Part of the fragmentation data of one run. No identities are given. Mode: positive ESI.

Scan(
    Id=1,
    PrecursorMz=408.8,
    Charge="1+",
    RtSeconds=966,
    mz_array=[197.4,196.3,195.3,177.3,173.5,173.5,151.2,133.2,89.1],
    intensity_array=[7,6,100,5,11,11,4,28,48]
)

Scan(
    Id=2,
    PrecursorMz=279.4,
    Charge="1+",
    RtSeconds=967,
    mz_array=[279.5,279.4,219.3,201.2,173.5,162.3],
    intensity_array=[3,100,35,10,3,1]
)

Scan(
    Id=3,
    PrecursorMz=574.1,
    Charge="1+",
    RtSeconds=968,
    mz_array=[574.1,574.0,343.2,289.4,283.5,212.7,207.4,206.2,181.4,173.5,133.2,117.6,108.4,89.1,85.8,82.4,75.1,73.4],
    intensity_array=[100,23,7,24,46,7,6,6,6,90,11,6,6,10,6,7,6,5]
)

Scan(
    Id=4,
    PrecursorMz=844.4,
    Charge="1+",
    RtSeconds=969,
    mz_array=[844.4,619.1,618.1,606.9,605.9,579.9,379.7,353.6,313.6,173.6,173.5,173.5],
    intensity_array=[42,87,100,3,9,4,11,6,6,4,23,4]
)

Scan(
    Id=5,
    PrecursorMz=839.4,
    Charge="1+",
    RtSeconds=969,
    mz_array=[583.8,579.1,578.1,566.9,565.9,540.8,539.8,465.7,340.6,339.6,314.6,313.6,309.6,265.5,239.5,173.5,109.2,95.2],
    intensity_array=[32,46,51,5,7,5,13,5,24,68,27,100,4,9,8,11,5,6]
)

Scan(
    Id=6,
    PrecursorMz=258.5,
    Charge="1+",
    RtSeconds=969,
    mz_array=[258.5,258.5,240.5,215.4,173.5,149.3,114.2,110.0,105.3,105.3,98.4,91.1,84.1,81.0,77.9,68.6,62.1,58.1],
    intensity_array=[100,5,8,4,7,4,7,4,4,5,4,9,4,46,4,5,8,45]
)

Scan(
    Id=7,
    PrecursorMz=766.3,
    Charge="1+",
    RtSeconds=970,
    mz_array=[766.3,604.1,510.8,509.8,498.8,497.8,497.8,313.6,291.5,243.3,230.5,173.5,173.5,85.3,85.1],
    intensity_array=[100,1,2,5,4,18,1,1,3,1,1,2,1,1,2]
)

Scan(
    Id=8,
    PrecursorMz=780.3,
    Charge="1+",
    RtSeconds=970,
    mz_array=[780.3,721.2,713.2,524.8,523.8,498.8,497.8,378.1,313.6,173.5,86.8,86.7,86.7],
    intensity_array=[100,1,5,2,7,5,15,1,2,5,1,2,1]
)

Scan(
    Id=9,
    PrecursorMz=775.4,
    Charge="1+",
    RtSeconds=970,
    mz_array=[579.1,578.1,340.6,339.6,314.6,313.6,265.5,109.2,95.2],
    intensity_array=[40,72,21,75,22,100,3,4,5]
)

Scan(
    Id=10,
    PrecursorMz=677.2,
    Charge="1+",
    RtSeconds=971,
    mz_array=[659.1,502.0,501.0,483.9,482.9,464.9,285.6,284.6,266.5,216.4],
    intensity_array=[7,20,51,37,100,8,3,19,16,11]
)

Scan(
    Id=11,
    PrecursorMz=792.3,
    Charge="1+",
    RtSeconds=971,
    mz_array=[547.2,524.8,523.8,511.8,509.8,497.8,495.8,460.1,249.3,207.7,207.4,200.4,173.5,173.1,164.5,163.1,150.8,88.3],
    intensity_array=[9,13,30,21,9,18,8,10,8,7,8,8,100,8,8,10,8,11]
)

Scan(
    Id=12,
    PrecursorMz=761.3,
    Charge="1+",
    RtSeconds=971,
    mz_array=[722.2,721.2,705.2,704.2,703.2,626.9,566.0,565.0,564.0,548.0,325.6,314.6,313.6,309.5,235.4,173.5,173.5,155.3],
    intensity_array=[100,89,4,9,7,10,6,35,11,20,6,8,91,20,5,17,19,7]
)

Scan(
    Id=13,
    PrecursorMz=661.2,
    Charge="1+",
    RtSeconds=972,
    mz_array=[581.2,487.0,486.0,485.0,468.9,467.9,466.9,399.8,285.6,284.6,266.5,201.4,200.4,197.6,173.5,146.9,146.8,146.8],
    intensity_array=[6,10,53,16,18,100,28,7,11,19,9,10,14,6,7,8,7,6]
)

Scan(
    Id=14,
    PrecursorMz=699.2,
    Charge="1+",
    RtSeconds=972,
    mz_array=[655.3,626.0,525.0,523.0,482.4,314.9,290.8,280.6,229.7,204.0,187.5,175.3,173.5,126.3,112.9,106.6,105.4,105.1],
    intensity_array=[9,8,30,8,8,8,8,11,9,8,8,9,100,9,8,10,10,10]
)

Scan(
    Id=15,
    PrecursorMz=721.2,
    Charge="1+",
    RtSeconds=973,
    mz_array=[721.2,704.2,703.1,565.0,501.0,481.6,397.7,375.8,251.4,221.2,173.5,164.0,161.1,121.1,117.2,115.2,105.1,83.8],
    intensity_array=[100,4,6,3,1,2,2,1,1,2,14,1,5,2,2,2,2,1]
)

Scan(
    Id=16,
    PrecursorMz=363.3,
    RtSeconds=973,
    mz_array=[271.5,227.2,195.3,173.5,159.1,146.9,146.8,146.8,143.1,137.5,133.9,133.2,114.2,91.1,89.1,65.1,64.9,62.3],
    intensity_array=[4,28,14,7,48,5,5,3,4,3,3,5,4,100,19,3,3,4]
)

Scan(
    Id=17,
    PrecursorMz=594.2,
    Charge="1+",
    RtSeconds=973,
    mz_array=[594.2,328.7,327.7,311.6,310.6,309.6,173.5],
    intensity_array=[30,7,28,21,100,28,4]
)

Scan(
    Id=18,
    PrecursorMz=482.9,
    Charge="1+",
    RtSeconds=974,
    mz_array=[482.9,482.9,465.8,284.5,283.5,239.4,195.3,177.3,173.5,133.2,89.1],
    intensity_array=[5,7,6,11,100,4,4,15,4,47,60]
)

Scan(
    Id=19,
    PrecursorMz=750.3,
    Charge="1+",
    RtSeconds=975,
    mz_array=[599.3,551.9,497.8,496.8,495.8,350.2,294.2,265.8,264.2,211.5,197.1,187.2,173.5,126.7,98.5,95.2,85.9],
    intensity_array=[10,8,11,37,26,9,8,9,7,8,7,8,100,6,4,5,5]
)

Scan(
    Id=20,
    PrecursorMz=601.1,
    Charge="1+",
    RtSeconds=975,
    mz_array=[562.1,561.1,560.1,416.7,415.7,173.5,173.5,133.2,89.1],
    intensity_array=[29,100,6,3,4,13,3,6,9]
)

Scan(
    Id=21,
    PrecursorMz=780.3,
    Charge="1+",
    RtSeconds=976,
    mz_array=[780.3,721.2,713.2,524.8,523.8,498.8,497.8,313.6,185.2,173.5,173.5,97.1,86.8,86.7,86.7],
    intensity_array=[100,1,1,3,7,5,16,2,1,1,1,1,1,2,1]
)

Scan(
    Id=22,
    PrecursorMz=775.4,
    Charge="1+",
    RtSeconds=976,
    mz_array=[579.1,578.1,340.6,339.6,314.6,313.6,265.5,173.5,135.3,95.2],
    intensity_array=[37,76,21,77,22,100,4,5,3,4]
)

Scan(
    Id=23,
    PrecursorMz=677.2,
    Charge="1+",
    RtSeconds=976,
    mz_array=[659.1,502.0,501.0,483.9,482.9,464.9,285.6,284.6,266.5,216.4],
    intensity_array=[5,20,55,35,100,8,3,23,17,11]
)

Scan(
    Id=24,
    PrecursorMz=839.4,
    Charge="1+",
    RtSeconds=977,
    mz_array=[583.8,579.1,578.1,566.9,565.9,540.8,539.8,340.6,339.6,314.6,313.6,265.5,239.5,227.2,173.6,173.5,109.2,95.2],
    intensity_array=[45,49,52,6,9,7,13,25,64,32,100,10,6,8,6,8,5,8]
)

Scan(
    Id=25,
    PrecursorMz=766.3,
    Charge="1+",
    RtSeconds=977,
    mz_array=[766.3,766.1,604.1,510.8,509.8,498.8,497.8,292.5,291.5,173.5,85.3,85.1,85.1],
    intensity_array=[100,1,1,2,6,5,15,1,5,3,1,2,1]
)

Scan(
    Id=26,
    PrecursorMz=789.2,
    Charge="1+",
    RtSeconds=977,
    mz_array=[749.2,722.2,721.2,704.2,703.2,592.1,313.6,173.5,161.1],
    intensity_array=[8,63,100,3,7,3,5,15,3]
)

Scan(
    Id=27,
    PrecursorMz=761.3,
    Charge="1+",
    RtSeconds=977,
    mz_array=[745.1,722.2,721.2,704.2,703.1,626.9,566.0,565.0,564.0,326.6,314.6,313.6,251.4,173.5],
    intensity_array=[3,100,83,7,7,3,14,35,10,4,10,18,4,3]
)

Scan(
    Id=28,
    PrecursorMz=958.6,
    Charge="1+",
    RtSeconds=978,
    mz_array=[958.6,797.4,737.4,703.1,702.1,661.0,660.0,529.2,366.4,321.0,309.6,262.1,229.5,227.4,221.2,173.5,173.5,106.6],
    intensity_array=[100,11,8,11,9,24,36,8,8,8,18,8,8,11,8,18,95,10]
)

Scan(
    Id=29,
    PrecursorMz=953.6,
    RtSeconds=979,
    mz_array=[750.3,721.2,577.1,576.1,507.6,423.5,337.6,314.6,313.6,210.2,173.6,173.5,173.5,173.5,149.9,141.7,132.2,124.6],
    intensity_array=[14,9,25,11,9,9,36,54,100,7,14,50,10,6,8,7,6,6]
)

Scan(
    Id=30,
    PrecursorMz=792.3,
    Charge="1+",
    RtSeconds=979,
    mz_array=[792.3,696.6,524.8,523.8,509.8,441.9,313.6,291.5,249.2,178.0,173.5,173.5,162.9,154.6,123.0,106.5,88.0,88.0],
    intensity_array=[100,2,5,10,10,2,2,4,2,2,3,21,2,2,2,1,2,2]
)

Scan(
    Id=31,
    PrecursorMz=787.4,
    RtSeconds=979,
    mz_array=[770.1,591.1,590.1,452.1,381.6,339.6,325.6,251.5,213.9,191.5,177.5,173.5,173.5,166.6,152.7,141.1,137.1,125.9],
    intensity_array=[9,29,56,10,8,25,18,12,7,9,7,19,100,6,6,7,6,6]
)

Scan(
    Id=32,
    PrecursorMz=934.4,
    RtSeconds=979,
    mz_array=[867.4,866.4,821.7,821.6,677.4,610.9,609.9,584.8,583.8,534.6,499.7,489.1,378.3,377.9,313.6,173.5,149.0,146.8],
    intensity_array=[100,43,5,5,5,7,6,6,16,5,5,4,4,5,6,8,4,6]
)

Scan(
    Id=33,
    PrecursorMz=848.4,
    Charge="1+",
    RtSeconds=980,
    mz_array=[848.4,813.4,812.4,781.3,780.3,721.2,622.1,577.2,498.8,497.8,475.1,268.0,239.8,212.0,211.7,194.1,173.5,143.6],
    intensity_array=[21,44,19,100,93,13,7,6,16,25,6,6,5,6,5,6,60,6]
)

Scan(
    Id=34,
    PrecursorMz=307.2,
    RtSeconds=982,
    mz_array=[290.4,276.4,250.6,198.2,195.6,173.5,160.7,130.1,111.7,92.0,91.1,89.1,87.2,86.1,79.2,73.7,63.0],
    intensity_array=[5,6,6,7,5,15,6,100,6,6,44,6,6,10,6,5,33]
)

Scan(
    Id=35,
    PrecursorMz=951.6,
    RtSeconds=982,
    mz_array=[898.6,868.7,593.1,592.1,564.0,556.8,506.3,502.8,471.8,460.7,353.6,313.6,196.1,192.2,187.7,183.3,173.5,172.5],
    intensity_array=[9,7,59,44,6,7,8,7,7,7,13,26,7,7,7,13,100,7]
)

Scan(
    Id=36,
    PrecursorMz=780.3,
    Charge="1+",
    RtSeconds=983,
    mz_array=[581.0,580.0,525.9,525.8,524.8,500.8,499.8,498.8,497.8,313.6,304.3,297.2,244.7,225.3,181.7,173.5,173.5,86.9],
    intensity_array=[45,100,27,37,23,27,40,54,30,26,20,19,15,16,15,74,32,20]
)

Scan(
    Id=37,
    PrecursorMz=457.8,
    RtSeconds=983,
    mz_array=[457.8,457.8,457.7,445.6,361.6,361.3,332.5,308.6,200.1,173.6,173.5,173.5,133.2,120.6,109.0,102.1,99.5,72.5],
    intensity_array=[100,6,11,2,3,3,2,4,3,2,4,4,3,2,2,2,2,2]
)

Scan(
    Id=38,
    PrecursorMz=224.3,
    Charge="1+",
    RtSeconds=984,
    mz_array=[224.4,201.2,183.2,179.2,173.5,166.3,165.2,160.1,156.1,155.1,142.1,132.1,121.2,114.1,93.2,79.1,59.1,58.1],
    intensity_array=[97,41,69,47,14,34,37,33,28,100,35,30,25,100,51,19,27,15]
)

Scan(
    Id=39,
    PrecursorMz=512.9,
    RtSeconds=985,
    mz_array=[512.9,496.9,495.9,340.6,328.5,327.5,327.5,283.5,239.4,221.4,177.3,173.5,146.8,134.2,133.2,91.1,89.1,87.1],
    intensity_array=[18,5,9,5,20,5,100,17,6,4,22,6,4,5,91,6,89,5]
)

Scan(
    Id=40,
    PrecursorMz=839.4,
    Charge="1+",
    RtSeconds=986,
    mz_array=[583.8,579.1,578.1,566.9,565.9,540.8,539.8,340.6,339.6,314.6,313.6,265.5,239.5,227.2,173.5,173.5,109.2,95.2],
    intensity_array=[36,51,61,6,10,7,14,26,76,32,100,8,6,9,14,13,5,7]
)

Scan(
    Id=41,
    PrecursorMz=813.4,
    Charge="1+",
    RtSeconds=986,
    mz_array=[813.4,588.0,553.1,552.1,540.8,539.8,465.7,314.6,313.6,257.5,239.5,173.5,173.5,95.2],
    intensity_array=[3,13,29,37,5,13,8,27,100,4,9,9,5,4]
)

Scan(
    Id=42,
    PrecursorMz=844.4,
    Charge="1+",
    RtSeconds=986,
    mz_array=[844.4,619.1,618.1,605.9,579.9,547.3,545.7,505.3,380.7,379.7,353.6,313.6,305.5,238.6,231.2,231.0,173.5],
    intensity_array=[30,78,100,5,6,3,3,4,3,8,6,10,4,3,4,3,27]
)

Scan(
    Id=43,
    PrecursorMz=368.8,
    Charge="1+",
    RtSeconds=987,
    mz_array=[368.8,324.6,146.8,101.2],
    intensity_array=[100,24,1,1]
)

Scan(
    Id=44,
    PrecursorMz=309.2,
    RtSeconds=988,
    mz_array=[309.5,309.4,227.2,173.5,173.5,165.4,159.1,117.2,114.3,91.1,84.9,59.1],
    intensity_array=[3,10,6,7,36,3,26,4,3,100,3,15]
)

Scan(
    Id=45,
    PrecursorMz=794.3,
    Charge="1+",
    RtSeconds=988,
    mz_array=[540.9,402.9,301.2,257.4,207.9,173.6,173.5,173.5,144.7,109.3,103.4,102.7,95.2,91.9,89.7,87.9],
    intensity_array=[24,24,22,20,19,16,100,49,14,13,12,15,9,12,12,9]
)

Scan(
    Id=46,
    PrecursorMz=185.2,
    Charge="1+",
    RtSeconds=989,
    mz_array=[185.2,185.2,182.2,181.2,173.5,145.1,144.1,142.1,141.1,140.1,122.1,121.1,118.1,117.1,99.1,62.0,59.0,58.0],
    intensity_array=[5,12,7,9,14,10,58,4,100,89,5,26,58,45,6,10,5,5]
)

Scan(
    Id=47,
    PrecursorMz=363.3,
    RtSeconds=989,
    mz_array=[227.2,195.3,173.5,159.1,151.2,133.2,91.1,89.1],
    intensity_array=[23,10,15,43,3,4,100,11]
)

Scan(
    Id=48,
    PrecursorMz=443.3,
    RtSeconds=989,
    mz_array=[425.2,307.2,261.1,239.1,227.2,221.1,173.5,168.5,159.1,146.9,146.9,146.8,146.8,138.7,108.7,107.3,91.1,72.1],
    intensity_array=[4,30,20,20,18,5,7,4,40,5,7,8,6,5,5,4,100,5]
)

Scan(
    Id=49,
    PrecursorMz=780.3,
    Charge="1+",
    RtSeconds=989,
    mz_array=[780.3,721.2,524.8,523.8,498.8,497.8,497.8,313.6,203.3,185.2,173.5,86.8,86.7,86.7],
    intensity_array=[100,1,3,8,5,1,17,2,1,1,1,1,2,1]
)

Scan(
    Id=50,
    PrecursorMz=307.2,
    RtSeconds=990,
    mz_array=[307.5,290.3,239.1,223.6,222.7,198.2,179.8,173.5,171.2,159.1,130.1,97.1,91.1,88.1,83.3,69.6,67.8,63.0],
    intensity_array=[6,4,6,4,4,9,4,24,4,5,75,4,100,4,5,4,4,30]
)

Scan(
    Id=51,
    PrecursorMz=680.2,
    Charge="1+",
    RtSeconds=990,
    mz_array=[680.2,680.1,664.1,608.0,551.9,495.8,485.9,483.9,439.6,367.6,366.6,257.0,199.4,184.3,173.5,146.8,146.8,122.3],
    intensity_array=[100,4,17,9,7,19,13,7,7,8,3,4,3,19,5,6,4,4]
)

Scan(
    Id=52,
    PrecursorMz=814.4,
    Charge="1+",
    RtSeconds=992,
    mz_array=[814.4,589.1,558.9,557.9,554.1,553.1,552.1,540.8,539.8,498.8,497.8,339.6,314.6,313.6,173.5,90.6,90.5,90.5],
    intensity_array=[100,1,2,7,2,5,3,2,1,7,15,2,7,11,6,1,2,1]
)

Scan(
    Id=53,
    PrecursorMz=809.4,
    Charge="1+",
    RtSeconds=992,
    mz_array=[613.1,612.1,595.1,594.1,549.0,373.7,356.6,355.6,337.6,314.6,313.6,310.6,309.5,263.5,173.6,173.5,109.2,95.2],
    intensity_array=[21,34,15,33,7,11,5,24,5,31,100,5,6,5,6,23,5,7]
)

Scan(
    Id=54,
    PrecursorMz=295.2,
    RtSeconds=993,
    mz_array=[248.3,219.5,173.5,159.1,146.9,146.8,146.8,131.2,117.1,116.6,110.9,104.7,104.0,91.7,91.1,66.4,62.6,59.1],
    intensity_array=[6,6,8,34,6,12,6,6,6,6,7,7,6,6,100,6,6,11]
)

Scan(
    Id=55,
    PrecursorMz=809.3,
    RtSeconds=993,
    mz_array=[809.4,613.1,612.1,595.1,594.1,548.0,497.8,373.7,356.6,355.6,314.6,313.6,309.5,299.6,217.4,173.5,109.2,95.2],
    intensity_array=[5,19,41,20,35,16,5,8,7,30,20,100,9,5,5,22,5,7]
)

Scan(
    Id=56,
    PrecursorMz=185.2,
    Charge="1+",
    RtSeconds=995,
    mz_array=[185.2,185.2,182.2,181.2,173.5,162.1,144.1,143.1,141.1,140.1,126.1,121.1,118.1,117.1,99.1,62.0,59.0,58.0],
    intensity_array=[5,12,8,7,5,7,65,5,100,95,5,28,70,62,9,12,5,5]
)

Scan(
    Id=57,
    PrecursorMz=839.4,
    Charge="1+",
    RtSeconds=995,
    mz_array=[583.8,579.1,578.1,566.9,565.9,540.8,539.8,340.6,339.6,314.6,313.6,265.5,239.5,227.2,191.2,173.5,135.3,95.2],
    intensity_array=[31,51,59,5,11,8,21,26,75,32,100,9,5,7,5,17,6,9]
)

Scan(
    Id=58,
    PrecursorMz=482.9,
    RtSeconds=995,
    mz_array=[482.9,465.8,284.5,283.5,239.4,195.3,177.3,173.5,133.2,90.2,89.1],
    intensity_array=[8,6,14,100,4,4,16,11,53,3,66]
)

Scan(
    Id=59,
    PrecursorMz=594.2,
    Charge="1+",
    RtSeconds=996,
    mz_array=[594.2,328.7,327.7,311.6,310.6,309.6],
    intensity_array=[43,9,34,23,100,35]
)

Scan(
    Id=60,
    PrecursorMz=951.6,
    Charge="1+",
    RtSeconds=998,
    mz_array=[795.0,593.1,592.1,560.5,559.6,461.1,426.7,424.0,409.3,353.6,314.6,313.6,284.0,279.5,233.4,220.7,183.9,173.5],
    intensity_array=[10,100,86,11,10,9,10,12,11,34,25,66,10,17,10,10,10,44]
)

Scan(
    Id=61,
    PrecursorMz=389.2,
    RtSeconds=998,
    mz_array=[307.2,263.2,261.1,253.1,239.1,231.6,220.3,217.1,185.1,178.0,173.5,159.1,146.9,146.8,135.1,130.1,118.2,91.1],
    intensity_array=[7,3,13,9,16,3,3,4,12,3,7,5,5,4,3,4,3,100]
)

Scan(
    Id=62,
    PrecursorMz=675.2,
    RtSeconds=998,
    mz_array=[657.2,486.0,485.0,467.9,466.9,448.9,302.6,285.6,284.6,266.5,200.4,173.5,95.2],
    intensity_array=[4,27,73,33,100,5,7,5,30,14,18,7,3]
)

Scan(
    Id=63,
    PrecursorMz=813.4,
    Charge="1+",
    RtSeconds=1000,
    mz_array=[588.0,553.1,552.1,540.8,539.8,497.8,465.7,314.6,313.6,239.5,173.5,173.5,109.2,95.2],
    intensity_array=[6,28,43,6,15,5,4,27,100,7,10,4,3,4]
)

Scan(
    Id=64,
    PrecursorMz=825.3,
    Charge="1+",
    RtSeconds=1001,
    mz_array=[825.3,565.0,564.0,551.8,539.8,326.6,325.6,314.6,313.6,252.5,251.4,223.4,173.5,173.5,155.3,141.3,125.2,109.2],
    intensity_array=[11,74,100,4,4,7,25,11,53,5,7,13,29,10,27,8,4,5]
)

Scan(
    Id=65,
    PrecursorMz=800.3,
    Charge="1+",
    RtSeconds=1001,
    mz_array=[800.3,755.2,543.9,498.8,497.8,449.3,313.6,310.0,306.9,223.9,206.2,184.2,173.5,146.8,146.8,146.8,125.7,118.0],
    intensity_array=[100,7,6,7,13,5,6,5,6,4,4,5,10,7,4,4,4,4]
)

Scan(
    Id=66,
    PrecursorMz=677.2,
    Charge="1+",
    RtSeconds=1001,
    mz_array=[659.1,502.0,501.0,487.0,483.9,482.9,468.9,464.9,285.6,284.6,267.6,266.5,216.4,173.5],
    intensity_array=[7,24,69,4,36,100,4,7,3,23,4,17,11,7]
)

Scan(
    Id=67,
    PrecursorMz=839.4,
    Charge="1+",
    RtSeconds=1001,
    mz_array=[583.8,579.1,578.1,566.9,565.9,540.8,539.8,465.7,340.6,339.6,314.6,313.6,265.5,247.5,239.5,173.5,109.2,95.2],
    intensity_array=[24,44,55,6,9,9,17,6,27,71,31,100,5,5,8,14,7,7]
)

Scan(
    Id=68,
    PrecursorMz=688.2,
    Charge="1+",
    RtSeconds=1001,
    mz_array=[672.2,671.2,503.8,495.0,399.7,398.7,351.6,350.6,339.6,338.6,173.5,173.5,144.2,133.2,126.2,96.1,89.1,84.1],
    intensity_array=[42,100,23,20,32,18,20,22,18,23,40,35,83,31,28,24,33,18]
)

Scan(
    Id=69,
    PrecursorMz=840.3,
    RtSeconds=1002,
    mz_array=[840.3,584.8,583.8,580.1,579.1,578.1,540.8,539.8,340.6,339.6,314.6,313.6,266.5,265.5,247.5,173.5,109.2,95.2],
    intensity_array=[58,8,25,20,65,27,10,13,48,69,67,100,6,8,6,43,6,8]
)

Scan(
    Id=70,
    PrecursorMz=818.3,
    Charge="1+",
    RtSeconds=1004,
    mz_array=[818.3,815.0,722.9,651.1,593.1,592.1,580.9,579.9,445.5,426.2,354.6,353.6,337.7,313.6,218.9,214.5,199.4,173.5],
    intensity_array=[43,4,4,4,61,100,4,9,4,4,7,16,3,10,3,4,3,43]
)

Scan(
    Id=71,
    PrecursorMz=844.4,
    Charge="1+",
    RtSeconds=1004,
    mz_array=[844.4,808.4,619.1,618.1,606.9,579.9,379.7,353.6,322.3,313.6,303.4,255.3,250.6,173.6,173.6,173.5,173.5,173.5],
    intensity_array=[38,5,100,89,5,9,14,7,5,11,5,5,5,5,7,38,6,7]
)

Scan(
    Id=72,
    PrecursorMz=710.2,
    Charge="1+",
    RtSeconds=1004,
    mz_array=[710.3,710.2,502.9,497.8,438.7,287.1,179.1,173.5,93.0,89.9],
    intensity_array=[3,100,2,4,4,1,2,20,1,1]
)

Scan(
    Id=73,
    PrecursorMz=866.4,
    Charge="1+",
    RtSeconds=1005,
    mz_array=[866.4,609.9,606.1,583.8,329.4,313.6,235.8,232.5,208.1,199.3,173.5,173.5,172.8,151.6,137.7,121.3,119.5,118.3],
    intensity_array=[100,28,33,46,16,23,9,9,9,9,92,14,9,7,7,7,7,8]
)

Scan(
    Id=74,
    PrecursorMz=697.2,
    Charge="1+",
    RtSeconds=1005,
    mz_array=[683.6,524.0,523.0,495.6,437.8,433.8,314.6,313.6,274.3,258.3,201.4,199.3,173.6,173.5,173.5,168.0,157.7,107.2],
    intensity_array=[6,44,100,6,16,6,7,24,6,6,5,13,7,9,10,6,5,6]
)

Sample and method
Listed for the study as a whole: Synechococcus, environmental samples
Mass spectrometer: Orbitrap ID-X
Material: algal extract
Extract: PPL solid-phase extraction
Method: Orbitrap ID-X, positive mode, MS2
Data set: DOM Interlab-LCMS 2021 - lab13
Keywords: DOM, Interlab study
